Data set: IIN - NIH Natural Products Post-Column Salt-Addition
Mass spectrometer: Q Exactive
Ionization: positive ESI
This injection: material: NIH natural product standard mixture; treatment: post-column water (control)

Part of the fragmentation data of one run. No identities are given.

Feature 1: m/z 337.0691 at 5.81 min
86.0964 | 14.0
251.0932 | 7.0
337.0683 | 100.0

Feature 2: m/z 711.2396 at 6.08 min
124.0802 | 3.7
150.0920 | 3.3
178.9111 | 3.5
199.1066 | 4.1
209.0206 | 98.4
254.0581 | 4.6
335.0515 | 11.5
350.0753 | 20.9
365.0989 | 100.0
369.1316 | 23.0
405.7841 | 3.9

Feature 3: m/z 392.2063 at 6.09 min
85.0649 | 6.7
90.9769 | 3.6
105.0334 | 4.9
149.0233 | 75.3
150.0266 | 46.3
164.2034 | 3.8
167.0336 | 4.4
187.0388 | 100.0
223.0598 | 18.7
223.8154 | 3.3

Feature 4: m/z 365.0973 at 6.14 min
92.9418 | 1.8
112.9349 | 2.3
135.0230 | 2.0
144.1225 | 2.0
187.0391 | 9.6
188.0421 | 11.3
335.0519 | 26.0
347.0349 | 2.2
350.0761 | 36.8
365.1014 | 100.0

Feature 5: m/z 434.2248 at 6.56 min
83.0491 | 18.4
167.1063 | 8.3
175.0387 | 2.1
201.0176 | 3.0
203.0333 | 6.4
229.0493 | 2.6
231.0284 | 100.0
233.0440 | 10.4
241.0854 | 2.2
269.0803 | 13.9
287.0909 | 2.5
299.0908 | 16.3
317.1014 | 3.1
371.1482 | 3.0
399.1430 | 5.8

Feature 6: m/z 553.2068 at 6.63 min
83.0491 | 100.0
85.0652 | 45.5
95.0489 | 65.3
109.0651 | 45.1
121.0277 | 33.4
137.0594 | 41.3
142.1690 | 25.5
183.7821 | 26.2
213.0912 | 32.9
231.1014 | 70.7
259.0956 | 91.8
263.1090 | 29.7
294.0208 | 30.2
351.1272 | 34.0
391.0811 | 75.4
417.0591 | 84.3
435.0696 | 45.0
477.1888 | 51.7

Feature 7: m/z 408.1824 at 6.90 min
292.0946 | 2.0
305.1046 | 2.2
306.1110 | 6.1
319.0840 | 3.6
320.0649 | 4.3
320.0952 | 2.8
322.1075 | 4.3
327.1224 | 39.0
327.1612 | 2.1
332.0909 | 3.7
334.1078 | 12.1
335.0874 | 14.2
349.1030 | 3.3
352.1175 | 87.4
367.1147 | 47.1
367.1605 | 2.4
390.1697 | 33.6
408.1802 | 100.0

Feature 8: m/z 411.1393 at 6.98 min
100.0536 | 3.7
102.0379 | 3.2
216.0754 | 9.2
224.0076 | 7.6
225.0155 | 10.1
238.8602 | 3.2
309.0729 | 100.0
313.1589 | 3.2
411.1369 | 53.0

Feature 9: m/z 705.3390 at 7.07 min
157.0620 | 17.0
303.1351 | 100.0
311.1255 | 3.5
344.0939 | 2.3
389.3762 | 2.3
425.1931 | 58.7

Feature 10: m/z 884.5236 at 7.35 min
275.1386 | 46.4
332.1976 | 10.3
360.1914 | 100.0
445.2439 | 74.3
544.3113 | 20.4
601.3297 | 7.7
714.4158 | 7.9
799.4717 | 7.0

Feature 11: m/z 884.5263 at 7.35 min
83.8681 | 2.0
262.3171 | 2.0
275.1389 | 46.0
290.3250 | 2.2
332.1952 | 11.1
349.8752 | 2.3
350.3077 | 2.3
360.1914 | 100.0
408.1833 | 2.3
427.9283 | 2.2
445.2437 | 75.2
544.3115 | 30.5
601.3331 | 9.2
714.4186 | 6.3
775.8033 | 2.6
799.4681 | 8.0

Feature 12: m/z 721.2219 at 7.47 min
83.0492 | 61.1
227.0705 | 16.8
245.0794 | 2.9
251.0675 | 4.7
281.1175 | 2.1
309.1112 | 2.1
327.1221 | 12.7
349.1046 | 17.6
409.1254 | 100.0

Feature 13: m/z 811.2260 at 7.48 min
83.0491 | 11.4
131.0415 | 2.8
173.1069 | 3.2
184.9113 | 3.3
327.1231 | 6.3
409.1250 | 29.3
425.0992 | 100.0
460.4729 | 4.1
649.8572 | 3.5
653.4372 | 3.5

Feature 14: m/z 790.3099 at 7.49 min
83.0491 | 85.4
227.0703 | 15.4
245.0809 | 3.2
281.1162 | 4.7
327.1224 | 100.0
770.0861 | 2.0

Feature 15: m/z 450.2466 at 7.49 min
83.0492 | 100.0
169.0855 | 7.8
181.0857 | 13.3
195.0651 | 2.0
195.1010 | 4.7
197.0802 | 5.4
216.1143 | 19.5
227.0698 | 24.7
232.1088 | 6.1
245.0807 | 4.9
247.1326 | 34.2
251.0677 | 3.6
265.1431 | 8.0
281.1169 | 5.1
327.1220 | 15.2
349.1044 | 17.3
409.1253 | 94.3

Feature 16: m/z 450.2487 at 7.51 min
83.0491 | 100.0
154.0619 | 5.7
169.0856 | 17.6
181.0857 | 29.6
195.1011 | 8.5
197.0805 | 14.2
209.1172 | 5.4
216.1140 | 42.4
227.0700 | 30.4
232.1093 | 14.8
245.0806 | 5.3
247.1325 | 82.8
251.0679 | 5.6
265.1427 | 19.0
281.1174 | 5.2
327.1220 | 16.5
349.1041 | 19.1
409.1252 | 97.4

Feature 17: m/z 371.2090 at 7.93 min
98.9751 | 11.6
115.0063 | 4.7
116.9858 | 7.5
133.0171 | 5.3
134.9957 | 2.1
267.1628 | 100.0
269.1786 | 10.9
282.2786 | 2.2
285.1732 | 17.8
307.1932 | 3.6
308.1880 | 3.0
325.2049 | 17.5
343.2149 | 7.9
371.2091 | 57.2

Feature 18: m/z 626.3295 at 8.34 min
211.0746 | 4.5
229.0858 | 100.0
247.0964 | 61.2
252.1008 | 5.2
308.0915 | 7.3
320.0901 | 13.6
326.1019 | 47.6
338.1011 | 39.2
344.1129 | 13.2
349.1188 | 6.8
356.1124 | 5.2
391.2637 | 14.7
409.2742 | 19.8
484.8085 | 5.1
506.2888 | 54.7
518.2917 | 5.3
536.2970 | 25.4
626.3287 | 12.6

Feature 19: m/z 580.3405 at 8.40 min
80.0045 | 2.6
105.1428 | 2.6
141.1102 | 2.7
171.9681 | 2.8
301.1404 | 30.6
302.1450 | 26.2
392.3000 | 3.3
412.9980 | 3.0
518.1404 | 3.2
562.1445 | 3.2
580.3342 | 100.0

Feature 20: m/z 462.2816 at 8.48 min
130.0649 | 7.1
198.1273 | 38.9
210.1273 | 18.7
211.1352 | 20.4
212.1429 | 4.8
264.1742 | 12.2
266.1899 | 39.3
270.1233 | 36.1
278.1899 | 15.4
279.1976 | 15.0
282.1233 | 8.2
316.1300 | 13.5
326.1857 | 7.3
334.2524 | 19.8
338.1857 | 100.0
350.1857 | 7.7
406.2482 | 96.8
417.2265 | 33.3

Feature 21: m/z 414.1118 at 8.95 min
197.0381 | 2.6
213.0544 | 2.6
214.9759 | 12.5
227.0699 | 6.3
239.0487 | 2.1
256.9868 | 3.5
283.0029 | 3.7
291.0072 | 30.8
305.0229 | 21.1
309.0178 | 57.4
317.0229 | 10.9
323.0337 | 14.8
332.0340 | 4.3
357.0539 | 2.3
373.0854 | 100.0
391.0960 | 91.1
414.1118 | 14.4

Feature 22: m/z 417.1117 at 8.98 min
216.9747 | 10.2
217.9784 | 4.2
293.0055 | 7.7
294.0092 | 13.7
307.0224 | 4.7
308.0256 | 12.9
311.0155 | 24.0
312.0194 | 39.6
316.1295 | 15.2
320.0240 | 4.6
325.0310 | 4.8
326.0343 | 13.7
347.1453 | 4.3
375.0831 | 13.2
376.0867 | 100.0
393.0953 | 12.7
394.0978 | 83.2
417.1110 | 9.6

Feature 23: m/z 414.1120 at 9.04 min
113.8709 | 3.0
161.0089 | 3.1
213.0551 | 3.6
214.9755 | 9.4
227.0709 | 4.9
256.9872 | 3.3
291.0075 | 30.8
305.0229 | 23.9
309.0179 | 56.6
317.0239 | 8.1
323.0347 | 12.5
332.0351 | 5.1
347.8527 | 2.7
373.0858 | 100.0
391.0959 | 99.4
414.1122 | 15.1

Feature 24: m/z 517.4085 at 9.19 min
193.1308 | 13.5
236.1366 | 96.3
457.3758 | 11.3
517.4079 | 100.0

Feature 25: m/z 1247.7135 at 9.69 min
281.0752 | 9.4
377.2657 | 100.0
399.2472 | 11.3
635.3524 | 78.4

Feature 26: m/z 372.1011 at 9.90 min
75.0260 | 2.2
86.0963 | 4.4
91.0572 | 100.0
92.0567 | 15.1
92.0609 | 7.3
93.0365 | 3.3
114.0733 | 10.4
167.0550 | 2.7
267.9997 | 3.2
268.9779 | 8.4
269.9782 | 16.6
285.0093 | 31.1
286.0095 | 72.9
299.0617 | 2.9
300.0623 | 9.2
303.0199 | 5.8
304.0199 | 13.6
356.0701 | 67.1

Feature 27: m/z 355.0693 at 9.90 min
75.0261 | 2.8
82.9449 | 3.8
90.9765 | 3.6
91.0572 | 100.0
93.0364 | 2.0
114.0733 | 9.6
266.9975 | 2.8
268.9778 | 19.3
285.0092 | 83.5
303.0200 | 12.5
308.8997 | 7.8
355.0695 | 81.6

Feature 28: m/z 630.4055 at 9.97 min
263.1628 | 2.2
359.2551 | 12.7
377.2656 | 100.0
461.2669 | 2.4
463.2464 | 2.2
481.2575 | 3.3
559.3391 | 4.2
577.3488 | 16.0
595.3604 | 15.0
630.4048 | 94.8

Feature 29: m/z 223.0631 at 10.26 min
91.0575 | 4.7
112.9663 | 4.9
140.9615 | 5.3
142.0340 | 2.8
145.0715 | 3.4
149.0231 | 9.6
158.9729 | 4.5
207.0313 | 8.3
209.0110 | 8.9
223.0625 | 100.0

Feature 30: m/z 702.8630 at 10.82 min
90.9765 | 36.2
158.9638 | 51.9
226.9511 | 100.0
294.9391 | 6.3
362.9258 | 19.2
430.9112 | 6.7

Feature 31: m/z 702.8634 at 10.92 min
90.9765 | 36.5
158.9639 | 56.7
226.9512 | 100.0
294.9383 | 4.9
362.9257 | 24.0
430.9138 | 6.5

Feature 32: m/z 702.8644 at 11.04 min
90.9765 | 32.4
158.9639 | 48.1
226.9512 | 100.0
294.9381 | 6.2
362.9253 | 16.8
430.9142 | 5.3

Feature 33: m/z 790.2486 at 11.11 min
91.0572 | 73.7
114.0727 | 10.3
167.0549 | 33.3
223.0629 | 15.5
225.0421 | 18.8
237.0790 | 92.4
239.0950 | 14.4
268.9780 | 13.6
281.0496 | 11.5
285.0091 | 49.8
299.0612 | 100.0
303.0194 | 13.0
342.9983 | 8.1
344.9754 | 12.8
355.0694 | 96.3
359.0273 | 72.4
371.1011 | 27.2
429.0872 | 24.5

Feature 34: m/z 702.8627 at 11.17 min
90.9765 | 37.6
158.9638 | 55.1
226.9512 | 100.0
294.9380 | 4.9
362.9255 | 19.7
430.9132 | 4.9

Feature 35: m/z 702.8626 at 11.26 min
90.9765 | 38.0
158.9638 | 49.4
226.9512 | 100.0
294.9390 | 7.6
362.9256 | 19.9
430.9129 | 5.7

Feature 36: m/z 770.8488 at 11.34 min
90.9765 | 41.6
158.9638 | 43.1
208.9096 | 2.1
226.9512 | 100.0
294.9378 | 3.8
362.9261 | 23.3
369.9279 | 2.4
430.9148 | 10.9
483.3223 | 2.0
515.2795 | 2.2
732.6400 | 2.3

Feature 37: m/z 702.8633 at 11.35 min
90.9765 | 38.4
158.9638 | 52.9
226.9513 | 100.0
294.9389 | 4.2
362.9253 | 18.9
430.9144 | 4.9

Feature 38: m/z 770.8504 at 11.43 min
90.9765 | 31.6
91.8646 | 2.5
108.0808 | 3.5
158.9639 | 48.0
226.9512 | 100.0
294.9395 | 2.6
362.9252 | 20.8
430.9151 | 7.9

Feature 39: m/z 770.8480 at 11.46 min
90.9764 | 29.8
108.0804 | 2.5
158.9639 | 51.2
226.9513 | 100.0
294.9389 | 3.0
362.9261 | 22.0
430.9125 | 11.2
612.8909 | 2.4

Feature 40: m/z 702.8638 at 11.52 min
90.9765 | 44.0
158.9638 | 57.1
226.9512 | 100.0
294.9397 | 4.6
362.9258 | 19.8
430.9121 | 5.7

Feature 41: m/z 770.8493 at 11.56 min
90.9765 | 30.2
158.9638 | 44.4
226.9512 | 100.0
294.9382 | 5.2
362.9260 | 20.8
430.9149 | 11.0

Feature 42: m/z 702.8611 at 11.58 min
90.9765 | 36.1
158.9639 | 49.1
226.9512 | 100.0
294.9385 | 4.4
362.9259 | 21.8
430.9128 | 6.9

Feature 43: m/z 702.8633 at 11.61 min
90.9765 | 41.3
158.9638 | 53.3
226.9512 | 100.0
294.9385 | 5.6
362.9255 | 18.2
430.9120 | 6.6

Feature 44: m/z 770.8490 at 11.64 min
90.9764 | 30.5
158.9638 | 46.8
226.9511 | 100.0
294.9381 | 5.5
362.9257 | 20.8
430.9136 | 13.4

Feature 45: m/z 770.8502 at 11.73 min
90.9765 | 37.2
158.9638 | 53.0
226.9512 | 100.0
294.9380 | 5.8
362.9259 | 25.9
430.9138 | 13.0

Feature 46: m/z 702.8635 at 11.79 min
90.9765 | 35.7
158.9638 | 51.4
226.9512 | 100.0
294.9388 | 4.2
362.9257 | 18.5
430.9129 | 6.0

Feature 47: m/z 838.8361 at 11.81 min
90.9765 | 26.4
158.9638 | 39.9
226.9512 | 100.0
294.9395 | 4.9
362.9258 | 25.8
362.9682 | 3.2
430.9143 | 21.0
498.9010 | 3.7
567.9617 | 2.1

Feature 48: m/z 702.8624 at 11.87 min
90.9765 | 39.2
158.9638 | 50.3
226.9512 | 100.0
294.9388 | 5.0
362.9254 | 19.3
430.9130 | 7.2

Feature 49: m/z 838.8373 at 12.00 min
90.9765 | 28.6
158.9638 | 40.1
226.9513 | 100.0
294.9391 | 2.5
362.9261 | 21.8
430.9121 | 19.4
498.9001 | 2.9
838.8478 | 2.4

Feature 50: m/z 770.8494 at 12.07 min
90.9765 | 30.7
158.9638 | 48.7
226.9512 | 100.0
294.9393 | 4.9
362.9262 | 23.0
430.9130 | 12.8

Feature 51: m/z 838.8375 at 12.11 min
90.9765 | 23.0
158.9638 | 37.0
226.9513 | 100.0
294.9386 | 6.0
362.9262 | 23.5
430.9128 | 16.4
498.8976 | 3.7

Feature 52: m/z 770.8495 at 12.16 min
90.9764 | 34.2
158.9638 | 49.4
226.9512 | 100.0
294.9385 | 4.9
362.9257 | 22.5
430.9128 | 9.0

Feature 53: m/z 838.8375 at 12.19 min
90.9765 | 29.8
158.9639 | 50.1
226.9512 | 100.0
294.9379 | 4.1
362.9255 | 26.2
430.9126 | 20.5
498.9001 | 3.2

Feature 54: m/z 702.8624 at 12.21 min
90.9765 | 38.5
158.9638 | 47.5
226.9512 | 100.0
294.9385 | 5.9
362.9256 | 17.8
430.9136 | 6.8

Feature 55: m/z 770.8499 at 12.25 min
90.9765 | 38.1
158.9638 | 48.5
226.9512 | 100.0
294.9394 | 4.6
362.9256 | 23.4
430.9140 | 12.2

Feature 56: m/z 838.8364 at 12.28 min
90.9765 | 26.2
158.9638 | 46.1
226.9511 | 100.0
294.9385 | 5.6
362.9257 | 23.9
430.9120 | 22.8
498.9024 | 2.9

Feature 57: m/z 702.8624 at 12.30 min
90.9765 | 39.1
158.9638 | 50.6
226.9511 | 100.0
294.9382 | 6.4
362.9254 | 17.9
430.9130 | 6.4

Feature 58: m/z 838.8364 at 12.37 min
90.9765 | 25.5
158.9639 | 40.7
226.9512 | 100.0
294.9385 | 5.6
362.9256 | 19.7
430.9131 | 16.0
498.8992 | 3.2

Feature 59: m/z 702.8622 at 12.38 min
90.9765 | 36.8
158.9638 | 49.3
226.9512 | 100.0
294.9386 | 6.9
362.9255 | 20.8
430.9137 | 5.9

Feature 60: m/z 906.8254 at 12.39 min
90.9766 | 23.7
158.9639 | 45.5
190.8159 | 2.1
226.9511 | 100.0
235.0640 | 2.1
294.9386 | 4.2
301.7471 | 2.1
362.9259 | 29.1
430.9128 | 17.1
498.8997 | 3.7
841.8075 | 2.1

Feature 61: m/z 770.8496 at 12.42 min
90.9765 | 38.1
158.9639 | 46.5
226.9513 | 100.0
294.9384 | 5.4
362.9259 | 24.3
430.9132 | 12.4

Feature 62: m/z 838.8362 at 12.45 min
90.9765 | 27.8
158.9639 | 41.4
226.9511 | 100.0
294.9379 | 5.4
362.9264 | 24.7
430.9134 | 22.7

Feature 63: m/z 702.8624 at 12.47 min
90.9764 | 36.6
158.9638 | 49.1
226.9512 | 100.0
294.9385 | 6.4
362.9253 | 21.2
430.9128 | 6.5

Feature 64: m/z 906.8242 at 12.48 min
90.9764 | 26.6
158.9638 | 42.5
226.9512 | 100.0
294.9381 | 5.3
362.9258 | 24.4
430.9130 | 24.0
551.2082 | 2.3
785.0648 | 2.4

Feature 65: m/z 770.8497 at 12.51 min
90.9765 | 35.1
158.9639 | 49.9
226.9512 | 100.0
294.9384 | 4.6
362.9259 | 22.9
430.9122 | 11.7

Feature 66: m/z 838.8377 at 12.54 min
90.9765 | 25.4
158.9639 | 42.1
226.9512 | 100.0
294.9393 | 4.4
362.9259 | 23.4
430.9127 | 21.3
498.8993 | 2.8

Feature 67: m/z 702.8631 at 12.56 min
90.9765 | 38.5
158.9639 | 54.1
226.9512 | 100.0
294.9387 | 5.6
362.9258 | 22.4
430.9123 | 5.7

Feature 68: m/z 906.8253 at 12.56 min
90.9765 | 27.1
158.9640 | 40.0
226.9512 | 100.0
294.9375 | 4.4
362.9258 | 20.9
430.9131 | 21.7
498.9013 | 5.6

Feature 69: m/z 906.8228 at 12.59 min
90.9765 | 28.2
158.9638 | 38.8
226.9513 | 100.0
294.9386 | 2.4
362.9261 | 22.1
430.9132 | 19.0
565.4607 | 2.0
665.8677 | 2.2

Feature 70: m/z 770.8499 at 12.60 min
90.9765 | 36.0
158.9639 | 49.8
226.9513 | 100.0
294.9388 | 4.6
362.9261 | 22.4
430.9121 | 10.4

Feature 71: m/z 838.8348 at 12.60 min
90.9765 | 28.6
158.9639 | 44.6
226.9512 | 100.0
294.9376 | 5.9
362.9261 | 24.4
430.9128 | 19.8
498.8995 | 2.2

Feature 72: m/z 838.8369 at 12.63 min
90.9766 | 22.4
158.9638 | 38.8
226.9512 | 100.0
294.9389 | 6.5
362.9257 | 24.5
430.9132 | 19.6
498.9005 | 3.0

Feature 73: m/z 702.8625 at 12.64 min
90.9765 | 37.5
158.9639 | 52.0
226.9512 | 100.0
294.9383 | 5.0
362.9258 | 19.6
430.9142 | 5.7

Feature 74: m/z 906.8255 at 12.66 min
90.9766 | 25.6
158.9641 | 43.6
226.9513 | 100.0
294.9391 | 5.2
336.1749 | 2.1
345.3528 | 2.1
362.9262 | 23.3
377.6997 | 2.0
430.9134 | 25.5
445.7169 | 2.1
456.3960 | 2.1
498.9012 | 3.5
513.8896 | 2.2
